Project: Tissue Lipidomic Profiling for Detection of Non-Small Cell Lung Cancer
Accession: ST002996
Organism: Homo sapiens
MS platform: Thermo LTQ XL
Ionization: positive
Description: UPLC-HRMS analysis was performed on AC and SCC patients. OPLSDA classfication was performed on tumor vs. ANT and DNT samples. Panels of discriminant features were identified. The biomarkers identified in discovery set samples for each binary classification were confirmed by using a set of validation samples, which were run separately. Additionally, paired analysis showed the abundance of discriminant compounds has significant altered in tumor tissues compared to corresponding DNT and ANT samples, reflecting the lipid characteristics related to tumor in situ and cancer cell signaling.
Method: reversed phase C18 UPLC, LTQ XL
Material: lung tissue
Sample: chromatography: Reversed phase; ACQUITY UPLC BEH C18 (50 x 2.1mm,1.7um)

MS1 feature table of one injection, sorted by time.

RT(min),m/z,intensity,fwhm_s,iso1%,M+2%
10.02,760.6210,5.5e5,14,44,12
10.02,760.5472,4.6e5,13,54,-
10.04,810.6021,4.7e7,18,53,-
10.04,760.5567,6.1e5,18,41,-
10.04,792.5530,5.3e5,10,46,-
10.05,1486.1208,2.8e5,10,85,40
10.07,731.6085,9.6e6,14,44,7
10.08,726.5447,1.1e6,10,37,7
10.08,814.5579,8.2e5,18,41,-
10.08,768.5526,3.5e5,10,48,16
10.11,796.6211,2.6e5,12,49,-
10.12,794.5692,4.5e5,9,43,11
10.12,770.6052,2.8e5,18,46,-
10.18,738.5438,4.4e5,10,39,7
10.20,757.6242,4.9e6,10,45,7
10.21,783.6395,3.0e6,10,42,7
10.25,782.6070,4.4e5,9,36,-
10.27,794.6067,5.7e6,9,47,6
10.27,809.6546,5.6e6,10,45,9
10.27,750.5453,3.6e6,10,41,5
10.30,812.6162,1.4e7,13,51,11
10.33,776.5601,2.9e5,13,43,-
10.33,820.6192,2.5e5,12,-,-
10.34,787.5697,3.3e5,10,-,-
10.34,786.5547,2.9e5,4,58,-
10.40,174.6917,6.8e5,4,-,-
10.40,786.5598,5.9e5,16,-,-
10.40,787.6287,5.1e5,21,26,-
10.41,174.8032,7.5e5,5,-,-
10.43,789.6094,2.7e6,19,8,-
10.43,786.6271,1.0e6,20,40,13
10.43,786.6568,3.7e5,20,52,14
10.43,786.5379,3.4e5,21,54,-
10.44,786.6389,8.4e5,19,37,12
10.48,786.6033,1.4e8,21,49,13
10.48,174.8032,8.3e5,10,-,-
10.48,174.6917,8.1e5,10,-,-
10.48,174.9146,3.1e5,11,-,-
10.51,786.6712,3.4e5,19,55,-
10.53,786.5460,3.1e5,21,-,-
10.57,786.6739,2.4e5,9,-,-
10.58,684.2036,2.5e6,15,49,-
10.60,752.5597,3.5e5,13,-,-
10.61,738.5445,2.7e6,10,40,7
10.63,686.2007,8.5e5,13,27,7
10.64,692.5224,3.1e5,11,37,9
10.67,748.5868,4.1e6,17,41,6
10.67,840.5754,2.2e6,19,46,9
10.72,809.6531,1.9e6,15,41,10
10.72,820.6207,5.9e5,14,44,-
10.77,718.5402,7.3e6,18,43,8
10.80,768.5560,2.6e7,17,48,12
10.80,1486.0869,1.3e6,12,95,40
10.80,794.5689,7.4e5,16,42,-
10.83,796.6222,6.1e6,17,50,10
10.85,822.6379,3.0e6,16,49,9
10.92,744.5561,9.2e6,13,44,10
10.96,552.5344,2.4e5,10,34,-
10.98,882.6086,3.6e6,11,44,8
11.04,733.6233,3.4e6,14,41,6
11.04,836.6177,3.0e6,12,48,-
11.05,718.5762,3.1e7,16,44,11
11.08,1436.1420,3.2e5,10,98,43
11.09,794.6071,6.6e6,15,49,-
11.11,776.5603,4.4e6,13,47,7
11.15,770.5698,5.5e5,15,44,9
11.15,718.5510,2.8e5,11,-,-
11.17,1470.1260,2.9e5,11,90,44
11.18,812.6180,2.6e7,17,51,13
11.18,744.5907,1.4e7,17,46,-
11.22,752.5602,1.3e7,15,48,10
11.24,768.5745,6.6e5,12,39,-
11.27,748.5869,1.0e7,17,44,9
11.30,1496.1046,3.9e5,11,95,45
11.33,634.5411,2.4e6,17,40,6
11.34,785.6530,2.9e5,12,41,12
11.36,778.5753,1.9e6,17,40,8
11.36,770.6064,1.4e6,17,43,7
11.36,1488.1002,3.2e5,9,95,33
11.37,744.5584,1.1e7,15,46,9
11.37,794.5923,3.0e6,13,43,9
11.37,660.5569,2.4e6,15,43,5
11.37,838.6324,1.5e6,15,45,10
11.41,774.6025,9.0e6,15,46,10
11.41,745.6218,1.7e6,12,-,-
11.41,824.6164,9.4e5,10,39,8
11.43,797.6523,9.0e5,12,43,8
11.47,864.6472,4.1e5,14,43,15
11.50,746.5751,3.0e5,7,36,-
11.53,749.6143,4.1e5,20,-,-
11.54,822.6376,1.4e6,21,44,9
11.56,746.6079,3.2e7,21,46,12
11.56,720.5925,2.6e7,17,44,11
11.56,1466.1898,5.3e5,10,88,37
11.59,1492.2039,3.4e5,12,97,34
11.62,746.6369,2.5e5,8,36,12
11.68,829.6795,1.0e6,16,44,9
11.70,796.6228,1.3e7,18,52,12
11.76,772.6234,7.9e6,19,48,10
11.76,754.5749,8.0e5,13,38,7
11.81,790.5614,1.6e7,49,48,-
11.81,770.6075,1.8e6,16,39,-
11.82,816.5741,3.6e5,56,-,-
11.90,848.6541,3.0e6,15,51,10
11.92,792.5666,1.9e6,45,12,23
12.01,610.5412,7.2e6,17,41,7
12.01,800.6172,2.0e6,15,43,7
12.06,838.6340,1.3e7,18,53,14
12.10,636.5570,6.4e6,18,45,7
12.10,798.6376,1.8e6,20,44,7
12.16,770.5704,1.1e6,18,38,7
12.20,778.5753,1.0e6,25,40,8
12.23,752.5609,1.8e7,22,48,12
12.32,1454.0983,1.5e6,11,88,33
12.32,812.6167,8.6e5,19,41,9
12.34,1480.1111,2.4e5,13,92,-
12.37,702.5448,1.3e7,17,43,10
12.37,1404.0811,5.2e5,9,91,35
12.38,1492.0959,2.7e5,25,100,47
12.39,772.6229,6.7e6,18,49,10
12.41,1430.0959,3.0e5,10,83,36
12.44,732.5541,4.3e5,10,35,-
12.45,728.5603,5.2e6,14,45,9
12.45,804.5894,3.7e5,10,39,10
12.50,662.5722,8.5e5,12,37,6
12.53,824.6540,2.5e6,15,50,9
12.54,384.3471,3.5e5,21,18,-
12.56,102.1272,2.7e5,17,-,-
12.60,566.5509,3.8e6,13,40,-
12.60,121.1219,3.5e5,7,-,-
12.63,704.5594,4.2e5,15,37,-
12.69,785.6550,4.2e6,17,47,8
12.69,732.5910,2.6e5,11,-,-
12.71,822.6363,3.5e5,15,-,-
12.72,754.5772,2.1e6,13,42,-
12.82,762.6036,5.5e7,17,47,12
12.82,1490.1529,3.1e5,11,98,43
12.85,814.6324,2.8e6,17,45,-
12.87,762.5754,3.3e5,17,-,-
12.88,762.6378,2.7e5,17,30,-
12.88,762.5661,2.7e5,7,-,-
12.98,791.6254,1.1e6,18,10,-
13.00,788.6190,6.4e7,21,48,-
13.00,796.5853,1.8e6,14,43,9
13.00,838.6308,4.9e5,17,-,-
13.04,790.6240,8.3e6,21,-,-
13.04,788.6489,5.2e5,15,33,14
13.04,788.5911,3.9e5,17,51,15
13.04,789.6471,2.6e5,19,27,-
13.06,759.6404,1.4e7,19,48,11
13.06,788.5822,4.1e5,21,49,14
13.09,788.6586,3.6e5,13,48,-
13.09,811.6329,2.4e5,16,-,-
13.16,811.6705,4.4e7,21,52,14
13.19,811.7089,2.7e5,12,55,13
13.22,811.6355,2.9e5,10,52,14
13.25,734.6061,2.6e5,17,-,-
13.30,785.6562,1.1e7,16,51,12
13.35,814.6332,5.5e6,20,50,11
13.35,837.6848,1.2e6,18,48,9
13.36,121.1219,3.4e5,10,-,-
13.38,778.5769,7.7e5,13,43,7
13.38,841.6499,2.6e5,23,-,-
13.39,824.6518,5.3e5,16,38,10
13.42,840.6474,5.6e5,24,-,-
13.44,121.1219,3.5e5,5,-,-
13.48,121.1220,3.4e5,7,-,-
13.48,822.6360,3.2e5,15,-,-
13.51,790.5605,6.7e5,59,-,-
13.51,102.1273,2.9e5,5,5,-
13.54,565.5667,4.4e5,16,30,-
13.59,754.5765,8.5e5,16,39,-
13.59,102.1273,3.2e5,6,-,-
13.61,686.5729,7.0e5,18,42,-
13.61,644.5980,3.5e5,17,35,6
13.62,791.5628,2.5e5,55,-,-
13.68,102.1272,3.2e5,38,-,-
13.74,662.5728,1.3e6,17,39,7
13.74,822.6000,2.4e5,13,-,-
13.76,121.1220,3.6e5,15,-,-
13.79,758.2236,3.7e6,14,72,56
13.79,720.5547,3.5e5,10,32,-
13.80,780.5909,5.6e5,13,45,8
13.82,688.5881,5.8e5,13,41,7
13.85,716.5600,5.7e5,12,37,6
13.88,796.5851,3.3e5,12,-,-
13.88,776.6162,3.1e5,14,44,10
13.92,746.5718,2.6e7,12,46,12
13.92,1492.1368,3.9e6,9,97,39
13.92,121.1220,4.3e5,10,-,-
13.97,840.6475,4.1e5,16,41,10
13.98,824.6542,2.3e6,11,46,9
13.98,900.6845,5.1e5,10,49,11
13.98,808.6662,3.1e5,9,45,10
14.01,646.5777,1.6e6,11,44,6
14.03,620.5617,7.3e5,9,35,6
14.03,787.6692,6.1e5,9,37,-
14.03,121.1220,4.8e5,6,-,-
14.04,866.6638,5.7e5,11,46,-
14.04,848.6529,5.6e5,9,43,5
14.05,772.5869,1.0e6,10,37,6
14.05,384.3473,6.4e5,67,24,2
14.07,121.1220,4.7e5,10,-,-
14.07,876.6839,3.2e5,9,46,10
14.13,761.6552,2.6e6,8,43,7
14.13,822.6362,3.0e5,8,50,5
14.14,799.6708,7.2e6,10,50,12
14.14,746.6061,1.9e6,9,42,6
14.16,813.6863,9.3e6,9,52,11
14.16,780.5927,9.1e6,9,50,11
14.16,772.6233,1.6e6,9,41,5
14.17,874.6689,7.6e5,7,43,-
14.19,831.6969,6.6e6,10,51,10
14.19,776.6175,7.4e5,8,35,7
14.19,798.6372,2.5e5,15,37,12
14.25,802.6323,7.4e5,10,38,8
14.25,690.6027,7.1e5,10,38,7
14.25,1307.1118,5.6e5,7,84,36
14.26,662.5733,4.3e7,10,46,11
14.26,773.6549,4.9e6,10,40,7
14.26,825.6845,1.2e6,10,43,8
14.26,688.5873,9.3e5,10,35,-
14.26,667.5257,3.7e5,12,36,9
14.26,1354.8937,3.4e5,7,70,25
14.28,850.6700,2.5e6,10,48,8
14.28,586.5404,5.2e5,9,25,4
14.29,1257.0952,3.2e5,6,82,-
14.31,844.6074,1.9e6,18,38,9
14.31,805.6790,4.2e5,8,43,10
14.32,612.5568,5.3e6,9,38,5
14.33,748.6231,9.3e6,9,46,9
14.33,121.1219,5.9e5,14,-,-
14.35,800.6705,3.2e6,8,-,-
14.36,824.6542,2.6e6,9,47,-
14.36,782.6064,8.5e5,7,40,8
14.38,876.6862,9.0e6,8,57,15
14.38,774.6400,4.7e6,11,47,9
14.38,818.5922,2.6e6,16,43,8
14.38,829.6800,1.7e6,9,44,2
14.41,806.6065,8.7e5,6,40,10
14.42,654.5666,4.9e5,7,32,6
14.42,870.6213,3.0e5,15,49,13
14.44,665.5904,4.7e5,6,-,-
14.44,803.6635,3.8e5,9,37,-
14.45,826.6700,4.2e6,9,48,8
14.47,780.5917,2.9e6,8,46,4
14.48,638.5729,1.9e7,8,43,9
14.48,704.5590,5.4e5,7,38,7
14.48,1259.1108,4.2e5,6,94,37
14.50,832.6215,7.4e5,7,45,10
14.50,121.1219,6.5e5,9,-,-
14.50,666.6026,3.0e5,7,44,10
14.51,730.5761,9.2e6,8,45,9
14.51,680.5822,5.3e5,5,32,8
14.51,698.6084,4.8e5,8,37,9
14.52,800.6567,2.2e6,10,44,8
14.52,760.5851,4.0e5,10,33,-
14.54,852.6856,8.1e6,6,56,12
14.54,647.4594,5.0e6,5,46,6
14.54,756.5909,1.0e6,7,32,6
14.54,620.5979,6.4e5,4,32,5
14.54,734.5697,5.8e5,21,35,8
14.55,816.6468,9.1e5,6,43,9
14.58,813.7248,6.8e5,10,52,-
14.58,813.6460,5.4e5,13,51,6
14.63,813.6874,1.1e8,10,53,15
14.63,180.8219,4.0e5,4,-,-
14.63,180.7105,3.7e5,5,-,-
14.63,972.7339,3.3e5,7,49,17
14.66,646.6141,3.0e6,8,42,5
14.66,790.6345,1.7e6,7,40,6
14.66,594.5816,3.1e5,7,28,-
14.68,664.5873,4.5e5,7,33,7
14.70,839.7008,6.2e6,9,54,11
14.71,787.6720,5.3e7,10,49,13
14.71,620.5976,6.2e5,8,27,5
14.77,868.6778,3.3e5,11,50,15
14.82,832.2408,2.2e6,6,78,60
14.82,842.6617,3.7e5,8,48,10
14.82,902.6986,2.4e5,8,63,-
14.83,810.6840,1.1e6,6,35,7
14.83,800.6172,3.2e5,8,49,10
14.84,690.6039,2.1e6,6,47,6
14.84,698.6082,5.1e5,6,35,9
14.84,894.6937,2.9e5,11,65,-
14.86,774.6026,9.6e5,7,34,7
14.89,784.6684,1.2e6,6,39,7
14.89,121.1219,8.5e5,12,-,-
14.89,876.6837,6.4e5,7,44,-
14.92,815.6998,1.7e7,9,49,12
14.93,648.6286,3.8e5,7,36,7
14.96,841.7146,3.1e5,6,47,12
14.98,827.7011,5.3e6,9,52,11
14.98,789.6859,5.0e6,8,47,8
14.99,878.7015,5.9e6,8,56,13
14.99,696.5921,2.6e5,7,42,-
15.02,1356.9090,3.0e5,8,78,30
15.04,801.6869,2.9e7,9,54,14
15.04,828.6870,1.8e6,11,45,9
15.04,833.7107,1.2e6,8,47,9
15.04,904.7158,1.1e6,8,43,11
15.04,634.6135,8.6e5,11,33,5
15.05,852.6849,1.8e6,8,50,-
15.07,614.5718,9.2e5,8,33,5
15.08,640.5880,5.2e6,7,43,7
15.08,776.6538,4.8e5,8,36,8
15.08,834.6367,4.8e5,7,54,11
15.11,854.7006,5.5e6,9,52,11
15.11,632.6338,3.7e5,6,35,7
15.12,846.6232,3.6e6,13,47,9
15.12,666.6030,9.5e5,7,36,4
15.12,872.6372,5.8e5,17,53,10
15.12,930.7748,3.2e5,11,51,13
15.12,808.6210,3.2e5,6,50,-
15.12,928.7591,3.0e5,10,55,-
15.14,831.6954,1.1e6,7,42,-
15.14,758.6061,6.0e5,7,32,8
15.14,784.6222,4.0e5,8,40,10
15.14,384.3469,3.7e5,25,18,-
15.15,606.6179,4.1e5,5,38,5
15.15,912.7641,2.5e5,9,56,17
15.17,880.7149,6.9e5,10,46,14
15.17,1136.8021,3.2e5,6,56,21
15.18,810.6370,4.3e5,6,42,9
15.18,798.6821,2.4e5,6,49,12
15.21,870.6942,7.0e5,7,42,11
15.21,844.6785,6.8e5,8,39,11
15.21,693.6862,6.5e5,5,37,6
15.23,648.6297,2.4e7,5,48,11
15.23,1296.2532,3.1e6,4,94,33
15.23,630.6183,6.4e5,5,30,8
15.23,696.5917,2.5e5,6,43,9
15.23,1318.2306,2.5e5,4,97,46
15.24,841.7168,8.4e6,6,54,13
15.24,121.1220,9.9e5,6,-,-
15.24,674.6439,5.7e5,5,38,8
15.24,894.6934,3.6e5,5,45,-
15.24,818.6617,2.4e5,4,44,14
15.26,760.6447,3.9e5,6,53,12
15.26,896.7090,2.8e5,8,48,13
15.26,803.7017,2.7e5,4,53,10
15.27,622.6135,2.2e6,8,41,5
15.27,906.2579,3.8e5,6,76,54
15.31,815.7025,8.3e7,10,52,15
15.31,816.6623,2.5e5,8,33,14
15.34,816.7320,3.0e5,12,30,-
15.42,802.6341,4.0e5,6,45,11
15.45,812.7003,1.9e6,6,-,-
15.45,650.6443,7.1e5,5,35,7
15.46,813.6864,7.7e5,20,-,-
15.46,367.3356,2.6e5,7,25,-
15.47,663.5717,1.8e6,7,45,7
15.49,708.6286,2.6e5,7,36,-
15.52,888.7644,2.6e5,10,52,-
15.53,818.7192,2.3e6,7,16,2
15.53,856.7158,1.1e6,8,42,9
15.53,914.7803,4.1e5,11,50,12
15.53,662.6443,2.9e5,11,36,9
15.56,636.6295,2.8e6,7,44,6
15.56,880.7158,8.2e5,8,47,29
15.58,829.7169,4.8e6,9,51,10
15.59,642.6029,5.5e5,6,34,7
15.62,812.6566,1.6e6,6,53,9
15.64,874.6547,2.3e6,18,49,9
15.64,102.1272,4.3e5,18,-,-
15.64,912.7649,4.1e5,13,47,-
15.65,634.6497,7.8e5,7,37,5
15.68,762.6614,1.3e6,6,46,8
15.68,736.6453,7.6e5,6,36,6
15.71,788.6770,1.6e6,6,49,10
15.71,102.1272,4.6e5,8,-,-
15.73,121.1219,1.1e6,8,-,-
15.73,676.6603,7.9e5,7,38,6
15.73,872.7107,5.3e5,8,43,9
15.79,650.6454,1.6e7,7,47,11
15.79,1300.2840,1.2e6,5,86,31
15.79,632.6341,4.7e5,6,34,6
15.80,695.7026,7.8e5,7,40,7
15.82,843.7329,3.2e6,8,49,10
15.83,121.1219,1.3e6,10,-,-
15.83,102.1272,4.5e5,4,-,-
15.85,830.6643,7.5e5,6,43,8
15.89,914.7811,3.2e5,13,-,-
15.89,916.7962,3.0e5,12,55,-
15.89,888.7655,2.5e5,12,56,-
15.95,652.6604,3.6e5,6,39,7
15.97,892.7415,2.5e6,9,62,18
15.97,920.7715,5.7e5,7,54,13
15.97,866.7242,3.4e5,14,51,10
15.98,121.1220,1.2e6,9,-,-
16.01,121.1220,1.2e6,4,-,-
16.01,664.6609,5.3e5,6,37,6
16.01,102.1273,5.2e5,7,-,-
16.01,992.7712,2.6e5,5,60,-
16.01,942.7549,2.6e5,7,54,-
16.06,738.6614,3.6e5,6,35,5
16.07,790.6936,1.3e6,7,51,20
16.07,818.7234,3.2e5,6,41,8
16.09,764.6780,1.1e6,7,48,6
16.10,121.1220,1.2e6,6,-,-
